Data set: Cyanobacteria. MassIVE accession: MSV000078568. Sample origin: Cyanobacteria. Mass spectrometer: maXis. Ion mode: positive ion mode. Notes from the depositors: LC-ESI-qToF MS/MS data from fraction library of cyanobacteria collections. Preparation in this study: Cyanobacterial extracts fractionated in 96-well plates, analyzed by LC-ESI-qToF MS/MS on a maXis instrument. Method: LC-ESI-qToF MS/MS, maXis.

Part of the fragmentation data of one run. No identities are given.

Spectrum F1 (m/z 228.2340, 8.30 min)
108.995:0.06 111.081:0.05
123.119:0.08 128.982:0.06
137.133:0.05 141.962:0.06
168.171:0.06 181.056:0.06
184.105:0.07 186.956:0.06
187.115:0.08 194.161:0.06
198.111:0.09 213.146:0.06
221.147:0.08 226.072:0.06
226.144:0.07 228.232:1.00

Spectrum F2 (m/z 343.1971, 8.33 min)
111.079:0.06 135.113:0.06
149.022:0.05 151.151:0.08
161.092:0.06 169.049:0.06
171.087:0.07 177.161:0.07
179.103:0.07 183.032:0.07
187.039:0.07 193.053:0.08
205.053:0.06 211.072:0.06
235.173:0.08 236.175:0.07
272.975:0.06 275.166:0.05
286.132:0.06 324.202:0.06
341.172:0.06 343.193:1.00

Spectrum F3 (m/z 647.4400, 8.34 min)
193.053:0.05 206.112:0.05
218.100:0.05 275.199:0.06
277.107:0.04 289.160:0.05
327.216:0.05 338.267:0.05
341.186:0.04 343.194:1.00
343.236:0.07 344.196:0.36
345.201:0.09 361.208:0.31
362.206:0.11 363.207:0.05
384.211:0.10 503.393:0.06
534.032:0.05 579.300:0.05
616.408:0.05 645.382:0.05

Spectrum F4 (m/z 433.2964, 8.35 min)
207.103:0.04 211.114:0.03
226.953:0.03 249.092:0.03
251.162:0.03 293.229:0.02
305.167:0.02 313.146:0.03
329.174:0.03 336.322:0.04
343.212:0.02 344.194:0.03
345.232:0.03 347.223:0.05
353.303:0.02 365.216:0.02
367.185:0.03 415.283:0.09
416.286:0.03 431.279:0.05
431.395:0.03 433.292:1.00

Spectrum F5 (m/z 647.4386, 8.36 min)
97.063:0.08 123.114:0.06
147.119:0.07 149.100:0.06
201.066:0.06 225.098:0.07
243.057:0.07 335.801:0.07
341.169:0.06 342.096:0.06
343.193:1.00 343.346:0.08
344.053:0.06 344.198:0.29
345.194:0.08 347.195:0.07
350.201:0.06 361.209:0.32
362.204:0.10 384.218:0.08
444.892:0.07 647.441:0.18

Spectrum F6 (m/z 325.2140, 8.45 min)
106.077:0.05 137.096:0.06
141.984:0.05 147.116:0.06
177.093:0.06 194.117:0.06
212.037:0.05 217.096:0.05
221.132:0.06 243.237:0.05
244.879:0.06 260.134:0.05
277.180:0.07 281.183:0.06
283.837:0.05 285.282:0.08
285.311:0.05 286.307:0.06
289.722:0.08 303.234:0.06
316.065:0.05 325.210:1.00

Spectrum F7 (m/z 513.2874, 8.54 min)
162.097:0.11 183.107:0.15
222.041:0.10 226.952:0.29
235.136:0.13 240.998:0.11
242.939:0.14 305.143:0.11
307.138:0.13 311.925:0.11
324.184:0.10 337.140:0.11
363.226:0.16 363.332:0.10
375.238:0.10 380.915:0.12
447.899:0.11 451.287:0.10
453.798:0.12 495.272:1.00
496.270:0.53 496.339:0.13

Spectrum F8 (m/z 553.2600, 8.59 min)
131.049:0.08 158.967:0.10
165.129:0.08 205.193:0.09
221.025:0.09 226.947:0.10
288.906:0.08 289.248:0.08
303.119:0.08 329.178:0.09
365.201:0.10 377.211:0.08
397.322:0.09 419.182:0.13
426.880:0.11 470.299:0.09
511.373:0.09 531.157:0.09
538.406:0.10 539.520:0.10
551.354:0.12 553.257:1.00

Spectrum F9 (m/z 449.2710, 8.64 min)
193.120:0.05 220.954:0.05
235.191:0.05 242.924:0.05
252.174:0.04 267.156:0.06
280.157:0.04 327.180:0.05
335.222:0.05 341.209:0.04
345.165:0.04 366.149:0.04
379.218:0.07 384.845:0.05
407.258:0.04 411.175:0.05
425.249:0.05 443.844:0.05
446.266:0.04 446.324:0.05
447.396:0.04 449.268:1.00

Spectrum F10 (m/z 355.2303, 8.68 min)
112.128:0.06 113.127:0.06
127.090:0.07 154.067:0.08
213.155:0.06 220.940:0.07
222.994:0.06 240.912:0.06
257.113:0.07 261.957:0.07
282.340:0.10 288.922:0.15
289.922:0.05 302.693:0.06
313.301:0.06 314.290:0.05
322.249:0.06 325.202:0.14
331.294:0.13 336.293:0.06
353.264:0.09 355.228:1.00

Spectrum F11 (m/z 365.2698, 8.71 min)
98.978:0.05 151.073:0.04
152.080:0.05 165.090:0.09
171.128:0.04 190.139:0.06
195.100:0.04 226.947:0.04
227.949:0.04 235.130:1.00
236.135:0.22 261.230:0.05
289.224:0.04 307.259:0.07
321.192:0.05 326.277:0.05
331.232:0.05 348.258:0.06
363.173:0.05 363.247:0.04
363.303:0.12 365.264:0.68

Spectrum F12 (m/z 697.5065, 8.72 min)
110.035:0.06 207.093:0.05
207.136:0.05 232.161:0.05
235.131:0.51 236.131:0.09
255.135:0.05 279.136:0.06
292.119:0.06 295.110:0.10
335.254:0.05 355.229:1.00
356.232:0.09 357.238:0.09
358.229:0.05 362.919:0.05
365.267:0.70 366.268:0.13
367.263:0.08 370.708:0.05
565.156:0.05 650.788:0.05

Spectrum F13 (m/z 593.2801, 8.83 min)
173.100:0.04 183.962:0.05
223.093:0.04 340.658:0.04
432.230:0.04 447.212:0.07
460.225:0.09 461.228:0.09
462.239:0.06 473.223:0.05
489.273:0.05 505.213:0.09
505.290:0.05 506.222:0.05
508.273:0.04 533.256:0.25
534.258:0.09 555.864:0.04
565.303:0.04 591.310:0.08
591.411:0.06 593.274:1.00

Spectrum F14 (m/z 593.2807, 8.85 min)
294.081:0.02 299.093:0.02
432.199:0.02 447.221:0.04
459.232:0.02 460.227:0.03
474.238:0.02 492.248:0.03
493.250:0.02 505.220:0.04
525.854:0.02 533.254:0.18
534.257:0.04 535.254:0.02
536.254:0.02 549.221:0.02
560.138:0.02 565.279:0.03
590.415:0.02 591.361:0.02
591.391:0.03 593.275:1.00

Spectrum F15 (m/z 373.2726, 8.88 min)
114.018:0.08 144.100:0.07
214.914:0.06 293.171:0.08
311.199:0.06 313.114:0.06
371.249:0.05 373.269:1.00

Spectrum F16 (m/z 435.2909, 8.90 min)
158.925:0.05 186.128:0.06
191.087:0.07 207.099:0.06
237.078:0.05 239.231:0.06
266.162:0.08 276.058:0.05
311.205:0.05 315.182:0.06
320.212:0.05 324.167:0.10
325.167:0.06 348.175:0.08
355.240:0.06 378.337:0.05
383.180:0.06 391.779:0.08
409.188:0.06 420.277:0.05
433.296:0.37 435.287:1.00

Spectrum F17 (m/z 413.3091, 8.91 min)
107.089:0.08 157.104:0.16
173.097:0.10 175.112:0.15
185.129:0.08 187.113:0.11
191.109:0.09 197.130:0.10
235.147:0.13 249.164:0.19
250.169:0.14 251.178:0.19
263.180:0.08 267.172:0.09
277.194:0.08 283.176:0.09
285.185:0.10 349.286:0.12
361.290:1.00 362.292:0.38
396.298:0.11 413.303:0.41

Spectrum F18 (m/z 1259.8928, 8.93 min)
170.092:0.09 195.119:0.09
339.033:0.09 362.930:0.09
435.287:1.00 435.381:0.09
436.291:0.54 437.292:0.10
441.248:0.15 453.304:0.27
454.297:0.21 455.305:0.09
476.309:0.13 501.203:0.11
567.226:0.09 847.583:0.66
847.685:0.10 848.584:0.47
849.588:0.24 926.893:0.11
1012.729:0.11 1028.561:0.09

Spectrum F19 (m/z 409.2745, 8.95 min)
108.042:0.08 123.117:0.07
162.094:0.07 179.890:0.08
186.112:0.10 219.115:0.08
222.142:0.08 246.205:0.07
255.160:0.08 261.211:0.08
269.187:0.07 285.187:0.07
301.214:0.07 307.236:0.09
308.298:0.07 349.252:0.10
361.285:0.14 361.347:0.07
369.200:0.09 374.306:0.09
388.273:0.08 409.270:1.00

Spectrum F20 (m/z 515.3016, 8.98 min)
109.102:0.05 111.119:0.04
123.112:0.03 137.133:0.05
151.146:0.03 165.165:0.05
221.226:0.05 239.237:0.95
240.241:0.20 257.248:1.00
258.250:0.25 259.260:0.04
275.257:0.20 276.263:0.05
298.272:0.03 451.269:0.03
497.285:0.22 498.289:0.07
513.278:0.06 515.296:0.60

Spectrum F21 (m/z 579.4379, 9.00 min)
181.123:0.05 189.053:0.05
192.142:0.05 225.220:0.05
227.091:0.04 257.244:0.05
266.058:0.04 267.023:0.05
301.212:0.99 302.215:0.22
302.264:0.05 303.241:0.04
321.256:0.05 325.135:0.05
333.249:0.04 398.235:0.05
443.249:0.05 509.288:0.05
537.283:0.06 562.066:0.05
577.352:0.07 579.434:1.00

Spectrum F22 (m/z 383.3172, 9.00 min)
111.119:0.02 131.088:0.02
159.111:0.02 185.133:0.03
198.133:0.04 214.170:0.03
219.207:0.02 221.123:0.03
265.163:0.02 287.231:0.03
295.193:0.06 302.683:0.03
313.206:0.12 318.192:0.03
331.216:0.08 349.230:0.04
355.075:0.02 363.299:0.03
365.319:0.03 381.237:0.05
381.319:0.05 383.314:1.00

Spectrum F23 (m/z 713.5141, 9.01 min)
123.044:0.05 155.087:0.05
301.211:1.00 302.216:0.25
311.135:0.05 327.116:0.05
331.109:0.05 342.241:0.04
343.247:0.05 347.158:0.05
363.223:0.04 407.278:0.05
435.297:0.11 459.284:0.05
515.355:0.04 531.385:0.05
568.336:0.04 647.417:0.05
711.426:0.06 711.439:0.05
711.460:0.05 713.511:0.08

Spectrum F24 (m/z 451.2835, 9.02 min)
109.106:0.08 132.049:0.06
140.011:0.07 153.954:0.07
161.024:0.07 222.151:0.09
225.107:0.08 229.165:0.07
233.076:0.11 235.148:0.07
250.086:0.09 258.090:0.07
285.779:0.07 295.125:0.07
309.161:0.08 343.161:0.08
343.227:0.13 389.278:0.07
409.275:0.07 429.166:0.07
449.287:0.15 451.281:1.00

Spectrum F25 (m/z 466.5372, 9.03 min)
97.065:0.09 179.106:0.07
181.099:0.07 221.153:0.07
234.160:0.07 239.157:0.06
243.098:0.06 253.253:0.07
263.264:0.07 265.140:0.07
310.815:0.07 322.052:0.07
332.207:0.07 337.261:0.06
341.198:0.06 391.283:0.06
423.289:0.07 446.132:0.07
451.204:0.06 464.310:0.06
464.563:0.06 466.535:1.00

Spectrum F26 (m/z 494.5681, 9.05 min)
141.096:0.08 153.019:0.08
167.125:0.09 173.071:0.13
197.034:0.11 207.091:0.12
240.165:0.10 241.156:0.08
242.282:0.09 263.141:0.08
301.251:0.09 309.189:0.08
333.238:0.07 369.252:0.09
380.259:0.08 392.311:0.08
467.278:0.15 477.322:0.10
478.385:0.12 479.267:0.08
492.128:0.08 494.565:1.00

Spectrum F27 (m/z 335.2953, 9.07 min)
63.013:0.06 163.074:0.04
163.150:0.05 194.186:0.05
235.127:0.05 239.231:0.05
257.244:0.07 276.215:0.05
276.727:0.05 285.217:0.06
294.237:0.09 294.709:0.05
294.733:0.12 295.191:0.06
303.234:0.10 303.742:0.05
304.233:0.05 312.727:0.05
313.205:0.10 318.181:0.04
331.215:0.13 335.292:1.00

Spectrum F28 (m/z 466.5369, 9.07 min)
135.053:0.09 157.138:0.08
159.083:0.11 208.801:0.13
212.113:0.10 214.220:0.09
218.212:0.09 242.245:0.08
242.282:0.09 247.195:0.08
251.082:0.09 272.962:0.08
295.198:0.11 310.237:0.10
313.206:0.15 330.910:0.10
343.245:0.11 373.232:0.10
386.244:0.09 463.338:0.09
464.160:0.08 466.532:1.00

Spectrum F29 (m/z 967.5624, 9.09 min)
132.079:0.09 182.997:0.09
183.113:0.08 295.223:0.10
357.201:0.12 457.231:0.09
463.277:0.11 467.272:0.35
468.280:0.21 487.881:0.09
490.403:0.08 491.317:0.08
495.270:1.00 496.274:0.36
496.403:0.09 497.254:0.08
497.282:0.10 498.286:0.09
561.264:0.11 610.405:0.09
636.870:0.09 967.559:0.09

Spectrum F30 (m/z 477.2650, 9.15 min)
163.120:0.06 223.134:0.05
227.205:0.05 262.154:0.05
343.164:0.05 373.225:0.05
379.224:0.05 389.278:0.06
397.274:0.05 409.228:0.06
433.191:0.07 435.194:0.06
435.285:0.12 437.303:1.00
438.305:0.29 439.320:0.17
453.294:0.05 455.312:0.12
456.314:0.07 457.323:0.05
475.319:0.08 477.258:0.16

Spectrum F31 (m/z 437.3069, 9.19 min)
199.028:0.02 201.165:0.03
211.132:0.03 217.193:0.03
256.073:0.03 301.203:0.04
304.229:0.03 311.269:0.02
312.284:0.02 319.216:0.03
327.232:0.03 333.169:0.02
335.159:0.03 356.194:0.03
371.163:0.02 395.214:0.02
419.287:0.04 420.290:0.03
434.294:0.03 435.211:0.03
435.307:0.03 437.304:1.00

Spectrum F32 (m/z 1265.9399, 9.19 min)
437.303:1.00 438.306:0.23
439.307:0.06 455.313:0.07
851.616:0.35 852.619:0.18
853.622:0.07

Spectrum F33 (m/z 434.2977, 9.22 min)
139.961:0.59 149.131:0.52
163.112:0.59 168.148:0.41
207.036:0.63 227.962:0.49
228.954:0.44 258.129:0.51
301.220:0.43 305.185:0.58
343.164:0.88 344.162:0.69
361.120:0.44 363.304:1.00
379.255:0.53 388.191:0.57
391.263:0.58 407.269:0.66
413.297:0.43 416.894:0.60
431.279:0.68 432.288:0.42

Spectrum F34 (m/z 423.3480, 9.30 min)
163.147:0.06 181.072:0.07
191.185:0.07 193.191:0.06
214.170:0.06 217.210:0.06
220.938:0.06 241.196:0.06
257.163:0.07 266.200:0.07
274.160:0.06 288.918:0.09
299.271:0.06 301.223:0.06
303.237:0.06 313.211:0.07
331.216:0.11 335.181:0.06
384.969:0.06 421.187:0.07
421.228:0.08 423.344:1.00

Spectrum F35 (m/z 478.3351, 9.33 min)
145.062:0.11 167.040:0.10
168.065:0.12 181.016:0.13
185.103:0.09 195.111:0.11
228.238:0.09 235.008:0.09
282.110:0.09 292.908:0.10
339.157:0.10 422.295:0.11
426.292:0.10 435.287:0.15
436.291:0.13 437.302:1.00
438.307:0.33 439.312:0.09
455.309:0.22 456.346:0.10
475.322:0.10 475.805:0.11

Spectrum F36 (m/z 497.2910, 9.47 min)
133.106:0.07 158.964:0.06
178.909:0.07 181.010:0.06
210.112:0.07 213.120:0.06
226.951:0.24 285.224:0.06
362.922:0.10 407.848:0.06
430.957:0.06 441.307:0.07
447.785:0.07 448.249:0.06
455.135:0.10 467.278:0.07
469.292:0.35 470.295:0.09
494.566:1.00 495.316:0.06
495.567:0.95 497.285:0.40

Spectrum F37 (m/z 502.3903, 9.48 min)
133.064:0.05 137.094:0.06
158.962:0.07 184.917:0.06
202.001:0.06 243.088:0.05
259.217:0.07 262.109:0.05
299.206:0.05 302.672:0.05
317.936:0.05 335.228:0.06
335.290:0.04 391.277:0.11
391.310:0.05 421.371:0.05
431.217:0.05 437.182:0.05
453.324:0.07 462.267:0.05
499.284:0.05 502.386:1.00

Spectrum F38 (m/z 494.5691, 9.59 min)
167.086:0.06 175.212:0.06
209.881:0.06 226.952:0.18
243.085:0.06 288.935:0.07
309.241:0.06 356.900:0.06
362.926:0.06 381.276:0.07
386.275:0.06 405.263:0.06
419.355:0.07 451.161:0.07
468.221:0.10 470.299:0.06
492.540:0.05 494.564:1.00

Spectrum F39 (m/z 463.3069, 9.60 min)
110.035:0.74 149.022:0.57
155.064:0.61 165.088:0.67
175.070:0.74 235.166:0.61
236.173:0.87 237.197:0.59
238.185:0.54 253.265:0.60
307.225:0.51 327.223:0.56
391.334:0.51 393.206:0.63
401.346:0.51 417.186:0.50
420.318:0.89 442.138:0.57
460.283:0.56 461.270:1.00
463.308:0.40

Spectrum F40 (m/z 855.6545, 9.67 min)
152.043:0.03 206.092:0.05
228.145:0.04 267.120:0.04
346.313:0.04 366.324:0.06
422.320:0.03 436.314:0.05
436.813:0.06 437.308:0.06
437.968:0.03 438.360:0.05
439.318:1.00 439.375:0.04
440.323:0.49 441.314:0.08
444.347:0.04 448.822:0.03
457.326:0.14 458.323:0.09
481.359:0.05 855.647:0.22

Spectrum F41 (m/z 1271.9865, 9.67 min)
147.121:0.04 224.101:0.04
281.094:0.04 360.130:0.04
428.271:0.04 437.197:0.04
439.318:1.00 439.461:0.04
440.320:0.30 441.322:0.12
447.550:0.04 457.325:0.06
458.325:0.04 480.337:0.06
481.342:0.07 483.332:0.04
831.810:0.04 855.645:0.39
856.647:0.24 857.659:0.14
1267.805:0.05 1269.775:0.04

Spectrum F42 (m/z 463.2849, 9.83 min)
140.041:0.15 152.119:0.19
158.965:0.21 173.132:0.16
185.076:0.16 192.034:0.16
198.997:0.14 203.171:0.14
219.097:0.17 226.956:0.15
294.935:0.19 303.277:0.16
317.216:0.14 329.257:0.15
333.114:0.17 349.275:0.14
423.322:0.31 426.267:0.15
454.214:0.16 460.774:0.18
461.358:0.14 463.280:1.00

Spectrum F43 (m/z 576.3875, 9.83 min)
158.965:0.08 257.061:0.08
288.926:0.14 300.122:0.08
306.897:0.08 314.253:0.10
362.926:0.09 390.095:0.07
423.269:0.07 442.871:0.15
450.067:0.08 463.307:0.08
512.346:0.09 534.428:0.09
538.358:0.07 573.359:0.07
573.397:0.12 573.910:0.08
574.258:0.07 574.405:0.16
574.534:0.08 576.384:1.00

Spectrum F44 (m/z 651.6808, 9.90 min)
206.092:0.03 218.164:0.03
242.921:0.06 248.135:0.03
256.263:0.06 322.088:0.04
325.150:0.03 326.194:0.04
326.341:1.00 327.345:0.20
328.347:0.05 332.265:0.03
341.077:0.04 378.897:0.04
386.232:0.03 386.792:0.04
430.920:0.03 515.888:0.05
606.692:0.04 649.116:0.10
649.412:0.03 650.120:0.05

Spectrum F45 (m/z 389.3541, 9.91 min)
158.967:0.07 184.887:0.05
252.870:0.07 348.325:1.00
349.324:0.16 349.397:0.07
350.326:0.14 371.308:0.05
386.228:0.05 387.219:0.05
389.356:0.03

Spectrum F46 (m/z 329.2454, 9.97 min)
189.179:0.09 200.108:0.07
202.859:0.06 228.007:0.07
243.300:0.09 259.150:0.09
262.864:0.09 268.280:0.07
268.313:0.10 285.279:0.08
286.282:0.21 287.281:0.08
287.325:0.08 290.231:0.07
292.058:0.07 293.283:0.08
308.896:0.07 326.344:0.16
327.151:0.08 327.209:0.07
327.343:0.68 329.242:1.00

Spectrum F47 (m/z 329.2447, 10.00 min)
131.102:0.05 167.140:0.06
199.149:0.04 201.182:0.05
239.240:0.05 256.269:0.05
257.269:0.05 263.122:0.05
263.894:0.05 265.896:0.06
267.137:0.06 268.273:0.08
273.883:0.05 285.273:0.08
286.282:0.13 287.275:0.05
288.287:0.06 290.895:0.06
311.170:0.04 326.344:0.20
327.345:0.25 329.243:1.00

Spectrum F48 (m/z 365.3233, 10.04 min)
129.075:0.04 142.076:0.07
155.087:0.07 157.100:0.25
158.106:0.10 158.963:0.13
159.117:0.09 160.124:0.10
172.125:0.05 185.140:0.05
195.030:0.05 197.132:0.05
213.161:0.05 226.955:0.17
231.025:0.05 243.213:0.05
252.186:0.07 253.199:0.04
297.275:0.04 363.156:0.05
363.305:0.11 365.321:1.00

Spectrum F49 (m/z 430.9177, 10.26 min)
121.102:0.09 158.965:0.13
226.952:1.00 228.956:0.07
262.222:0.10 273.146:0.08
288.166:0.09 312.298:0.09
320.861:0.12 362.938:0.06
394.297:0.10 414.321:0.07
428.297:0.05 429.260:0.07
429.326:0.07

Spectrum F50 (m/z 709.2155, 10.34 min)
149.093:0.07 158.962:0.07
175.109:0.08 197.078:0.07
226.957:0.06 244.058:0.07
256.140:0.08 290.974:0.07
298.907:0.07 393.309:0.06
425.221:0.06 433.266:0.06
443.341:0.07 494.591:0.06
495.567:0.07 549.236:0.06
576.885:0.06 628.270:0.07
688.256:0.06 705.467:0.10
707.419:0.07 709.209:1.00

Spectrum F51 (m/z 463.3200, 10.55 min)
158.964:0.49 210.117:0.32
226.954:0.60 242.279:0.31
242.301:0.27 258.906:0.30
261.249:0.22 294.935:0.27
391.298:0.22 395.139:0.25
403.267:0.26 416.365:0.25
420.277:0.22 460.293:0.36
461.358:0.24 463.316:1.00

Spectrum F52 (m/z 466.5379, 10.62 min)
157.123:0.04 200.113:0.05
223.149:0.05 241.267:0.04
242.282:0.04 243.936:0.05
252.870:0.05 277.833:0.04
346.157:0.04 362.938:0.04
365.292:0.04 423.322:0.04
430.924:0.04 443.148:0.04
466.534:1.00

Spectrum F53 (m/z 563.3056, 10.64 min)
158.964:0.22 226.951:0.19
288.926:0.05 294.938:0.09
362.921:0.09 425.889:0.04
430.914:0.11 431.911:0.05
434.211:0.11 436.251:0.06
447.219:0.10 448.224:0.05
449.214:0.04 461.225:0.05
507.274:0.05 534.256:0.05
535.277:0.07 536.265:0.07
537.310:0.06 548.285:0.05
561.389:0.06 563.298:1.00

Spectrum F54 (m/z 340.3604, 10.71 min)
135.053:0.05 162.904:0.04
170.154:0.06 182.895:0.05
191.141:0.04 203.946:0.04
254.188:0.05 254.286:0.05
263.121:0.05 270.311:0.05
270.973:0.04 281.906:0.05
298.305:0.05 301.068:0.04
304.316:0.05 321.312:0.06
338.344:0.10 340.357:1.00

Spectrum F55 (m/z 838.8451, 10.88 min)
158.965:0.25 226.953:1.00
249.131:0.09 291.205:0.10
305.133:0.08 337.171:0.10
362.926:0.13 413.273:0.09
422.341:0.09 430.915:0.13
441.308:0.08 463.351:0.09
468.791:0.08 486.380:0.09
498.899:0.09 566.889:0.26
570.384:0.09 634.879:0.17
702.866:0.14 708.434:0.11
770.833:0.13 794.319:0.09

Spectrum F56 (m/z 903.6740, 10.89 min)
158.964:0.10 174.939:0.09
218.921:0.09 226.765:0.12
226.953:0.90 243.943:0.09
294.939:0.09 352.901:0.12
362.927:0.23 438.515:0.10
441.299:1.00 442.305:0.38
443.313:0.09 480.549:0.11
493.243:0.12 570.422:0.10
633.611:0.10 634.873:0.15
695.849:0.11 702.866:0.17
770.847:0.14 900.377:0.09

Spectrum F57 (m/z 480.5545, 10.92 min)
90.977:0.04 135.104:0.04
140.067:0.04 158.983:0.05
174.936:0.04 201.015:0.04
213.013:0.04 226.957:0.07
229.268:0.04 242.902:0.04
243.943:0.03 255.062:0.04
256.301:0.04 286.321:0.04
311.880:0.04 356.344:0.04
416.252:0.04 441.299:0.46
442.297:0.12 461.356:0.04
478.539:0.08 480.550:1.00

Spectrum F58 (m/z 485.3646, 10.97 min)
143.156:0.09 159.116:0.06
185.120:0.06 187.102:0.07
226.953:0.06 255.287:0.05
285.859:0.08 352.804:0.05
393.337:0.05 403.355:0.05
441.297:0.17 442.299:0.25
443.299:0.13 444.370:0.10
451.060:0.05 465.954:0.06
482.556:0.09 482.802:0.06
483.282:0.06 483.532:0.06
483.566:0.10 485.360:1.00

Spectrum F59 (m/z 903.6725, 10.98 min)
158.970:0.05 211.140:0.04
226.951:0.20 261.188:0.05
294.944:0.07 315.162:0.07
362.926:0.11 422.880:0.04
430.913:0.06 441.297:1.00
442.301:0.34 443.307:0.09
444.309:0.05 486.379:0.06
498.899:0.06 570.416:0.05
634.877:0.08 641.197:0.06
688.772:0.04 702.857:0.09
771.855:0.05 838.838:0.05

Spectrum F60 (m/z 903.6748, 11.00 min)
158.964:0.10 214.045:0.07
226.951:0.73 227.952:0.10
252.873:0.07 294.146:0.06
294.945:0.07 362.850:0.07
362.922:0.14 430.906:0.10
441.295:1.00 441.862:0.08
442.299:0.44 443.302:0.15
447.259:0.08 485.369:0.10
498.912:0.08 576.234:0.07
634.881:0.10 635.882:0.07
770.843:0.14 824.815:0.06
